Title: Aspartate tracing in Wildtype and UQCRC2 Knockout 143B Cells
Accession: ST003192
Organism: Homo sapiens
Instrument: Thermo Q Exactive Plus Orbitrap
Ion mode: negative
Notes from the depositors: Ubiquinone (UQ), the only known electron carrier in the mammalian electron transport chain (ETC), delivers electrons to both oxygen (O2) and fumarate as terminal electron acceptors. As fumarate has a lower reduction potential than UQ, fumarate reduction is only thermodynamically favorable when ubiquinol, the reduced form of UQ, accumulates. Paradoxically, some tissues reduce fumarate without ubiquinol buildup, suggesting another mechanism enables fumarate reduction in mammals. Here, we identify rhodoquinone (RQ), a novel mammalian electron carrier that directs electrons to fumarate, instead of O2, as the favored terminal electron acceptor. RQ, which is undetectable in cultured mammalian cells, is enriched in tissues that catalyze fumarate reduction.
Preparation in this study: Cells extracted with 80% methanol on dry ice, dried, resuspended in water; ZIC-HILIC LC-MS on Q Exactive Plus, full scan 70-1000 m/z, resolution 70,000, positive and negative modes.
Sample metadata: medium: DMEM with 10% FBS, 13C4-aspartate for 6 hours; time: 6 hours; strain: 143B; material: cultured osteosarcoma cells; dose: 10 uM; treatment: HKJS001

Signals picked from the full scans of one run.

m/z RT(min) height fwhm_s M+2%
157.129 7.75 6.4e4 17 -
105.033 7.75 3.3e4 9 -
184.097 7.75 2.8e4 7 -
102.063 7.75 2.3e4 9 -
255.821 7.77 7.6e4 6 -
172.829 7.77 3.8e4 13 -
226.009 7.77 2.4e4 6 -
257.819 7.77 7.2e4 6 -
239.030 7.77 2.5e4 6 -
169.833 7.79 2.2e5 10 -
171.830 7.79 1.1e5 12 -
224.012 7.79 6.2e4 7 -
164.115 7.79 3.7e4 35 -
173.828 7.79 3.1e4 7 -
201.076 7.79 3.0e4 48 -
192.987 7.79 2.9e4 6 -
288.908 7.80 4.5e4 12 -
233.923 7.80 2.8e4 12 -
170.832 7.82 7.9e4 35 -
120.055 7.82 7.2e4 7 -
91.029 7.82 5.3e4 9 -
336.898 7.82 4.1e4 7 -
181.086 7.82 3.4e4 51 -
159.844 7.82 3.1e4 7 -
202.071 7.84 1.6e5 9 -
232.924 7.84 1.5e5 14 -
286.911 7.84 9.8e4 10 -
201.801 7.84 6.7e4 13 -
348.087 7.84 5.8e4 8 -
168.831 7.84 5.6e4 10 -
258.920 7.84 5.5e4 10 -
312.908 7.84 5.1e4 7 -
161.841 7.84 4.4e4 10 -
130.888 7.84 3.3e4 7 -
328.058 7.84 2.7e4 68 -
94.992 7.84 2.7e4 15 -
179.070 7.84 2.7e4 12 -
184.061 7.84 2.4e4 6 -
285.045 7.85 1.4e5 7 -
293.175 7.85 1.3e5 32 -
78.957 7.87 2.2e5 10 -
273.120 7.87 1.2e5 10 -
83.024 7.87 9.8e4 7 -
213.970 7.87 7.4e4 23 -
175.996 7.87 7.3e4 13 -
153.867 7.87 5.2e4 10 -
189.076 7.87 4.6e4 14 -
284.049 7.87 4.1e4 7 -
127.013 7.87 3.8e4 38 -
177.993 7.87 3.7e4 7 -
215.055 7.87 3.6e4 28 -
114.935 7.87 3.2e4 6 -
155.864 7.87 3.1e4 7 -
113.034 7.87 3.0e4 22 -
329.124 7.87 3.0e4 46 -
99.018 7.87 2.8e4 7 -
330.918 7.87 2.8e4 9 -
105.018 7.87 2.6e4 19 -
409.986 7.87 2.6e4 12 -
212.882 7.87 2.3e4 7 -
290.088 7.87 2.4e5 8 -
326.064 7.87 5.1e4 8 -
360.086 7.87 3.5e4 9 -
563.115 7.87 3.2e4 12 -
561.118 7.87 2.9e4 22 -
246.921 7.89 1.7e5 16 -
132.899 7.89 8.2e4 36 -
418.112 7.89 8.2e4 29 -
428.214 7.89 7.7e4 13 -
157.115 7.89 6.6e4 39 -
202.082 7.89 6.2e4 10 -
308.115 7.89 5.8e4 7 -
161.055 7.89 4.9e4 12 -
352.027 7.89 4.9e4 20 -
114.029 7.89 4.7e4 13 -
108.900 7.89 4.2e4 10 -
218.103 7.89 3.4e4 17 -
369.120 7.89 3.2e4 7 -
180.065 7.89 2.9e4 6 -
300.129 7.89 2.5e4 7 -
664.117 7.89 1.5e5 14 5
503.159 7.89 5.2e4 20 38
407.989 7.89 2.7e4 10 -
347.102 7.89 2.7e4 26 -
152.871 7.91 2.2e5 29 -
176.008 7.91 1.5e5 20 -
248.918 7.91 1.3e5 16 -
245.114 7.91 1.0e5 10 -
239.077 7.91 8.2e4 15 -
328.168 7.91 7.2e4 26 -
280.103 7.91 7.2e4 10 -
210.944 7.91 6.6e4 13 -
164.835 7.91 6.6e4 7 -
178.005 7.91 4.5e4 19 -
149.044 7.91 3.8e4 16 -
176.858 7.91 3.3e4 11 -
250.915 7.91 3.3e4 9 -
248.070 7.91 3.2e4 13 -
108.020 7.91 3.1e4 6 -
184.097 7.91 3.0e4 6 -
295.055 7.92 8.3e4 17 53
232.093 7.92 4.5e4 14 -
667.089 7.92 3.3e4 17 -
354.072 7.94 8.4e4 21 -
417.179 7.94 7.3e4 29 -
350.030 7.94 7.0e4 20 -
175.071 7.94 6.8e4 13 -
170.045 7.94 5.8e4 14 -
125.000 7.94 4.9e4 13 -
364.118 7.94 4.1e4 11 -
187.060 7.94 4.1e4 29 -
252.066 7.94 4.0e4 10 -
188.067 7.94 3.2e4 9 -
330.002 7.94 2.9e4 9 -
623.106 7.94 3.0e4 16 -
294.178 7.94 2.7e4 30 -
419.176 7.94 2.6e4 30 -
469.076 7.94 2.6e4 17 80
607.133 7.96 1.5e5 16 -
152.995 7.96 1.4e5 16 -
176.055 7.96 1.1e5 14 -
609.130 7.96 1.0e5 16 -
118.045 7.96 7.6e4 7 -
158.045 7.96 6.1e4 13 -
213.072 7.96 5.0e4 11 -
864.236 7.96 3.9e4 9 -
191.066 7.96 3.6e4 6 -
259.104 7.96 3.1e4 14 -
366.004 7.96 2.3e4 20 -
288.120 7.97 1.3e5 11 -
245.094 7.97 1.1e5 10 -
665.091 7.97 3.1e4 16 -
552.157 7.97 2.5e4 14 50
300.001 7.97 2.4e4 11 -
331.001 7.99 2.2e5 13 27
249.108 7.99 2.1e5 11 -
298.114 7.99 1.1e5 13 -
302.100 7.99 9.9e4 12 -
194.048 7.99 8.7e4 13 -
180.858 7.99 8.2e4 24 -
211.943 7.99 6.7e4 19 -
247.060 7.99 3.6e4 30 -
182.860 7.99 3.3e4 11 -
167.106 7.99 3.2e4 6 -
147.029 7.99 2.8e4 9 -
245.077 7.99 2.4e4 10 -
247.920 7.99 1.7e5 19 -
375.153 7.99 6.5e4 13 -
268.076 7.99 2.3e4 13 -
226.048 8.01 1.4e5 15 -
806.278 8.01 1.3e5 11 51
295.072 8.01 1.1e5 13 -
403.194 8.01 4.8e4 13 -
174.860 8.01 4.5e4 23 -
336.021 8.01 3.6e4 16 -
124.893 8.01 2.7e4 10 -
244.098 8.01 2.4e4 10 -
251.913 8.01 2.3e4 10 -
306.099 8.01 9.9e4 14 -
338.019 8.01 3.3e4 16 -
242.103 8.01 2.8e4 15 -
305.103 8.01 2.6e4 13 40
130.061 8.03 2.1e5 6 -
211.083 8.03 1.5e5 19 -
866.233 8.03 3.2e4 6 -
226.108 8.03 2.4e4 26 -
142.086 8.03 2.4e4 7 -
249.916 8.04 7.0e4 20 -
608.137 8.04 3.0e4 16 -
330.165 8.04 2.3e4 29 -
72.008 8.06 2.2e5 16 -
245.923 8.06 2.0e5 21 -
209.946 8.06 1.3e5 17 -
244.083 8.06 9.5e4 13 -
119.047 8.06 5.2e4 13 -
236.105 8.06 4.1e4 29 -
243.076 8.06 3.2e4 13 -
179.859 8.06 3.0e4 22 -
118.008 8.06 2.9e4 10 -
552.175 8.06 2.7e4 14 -
196.064 8.08 2.4e5 33 -
680.244 8.08 6.3e4 8 -
108.900 8.08 4.5e4 13 -
182.855 8.08 2.5e4 9 -
319.090 8.08 2.4e4 17 -
458.225 8.08 2.4e4 19 -
248.054 8.11 1.6e5 32 -
162.076 8.11 3.6e4 11 -
213.142 8.11 2.7e4 6 -
176.858 8.11 2.7e4 7 -
211.000 8.11 2.6e4 11 -
162.957 8.11 2.4e4 9 -
74.992 8.11 2.3e4 6 -
682.243 8.11 2.6e4 11 -
107.035 8.13 2.2e5 7 -
145.049 8.13 9.1e4 38 -
211.973 8.13 8.7e4 23 -
425.145 8.13 6.6e4 9 -
110.925 8.13 3.7e4 6 -
242.103 8.13 3.4e4 16 -
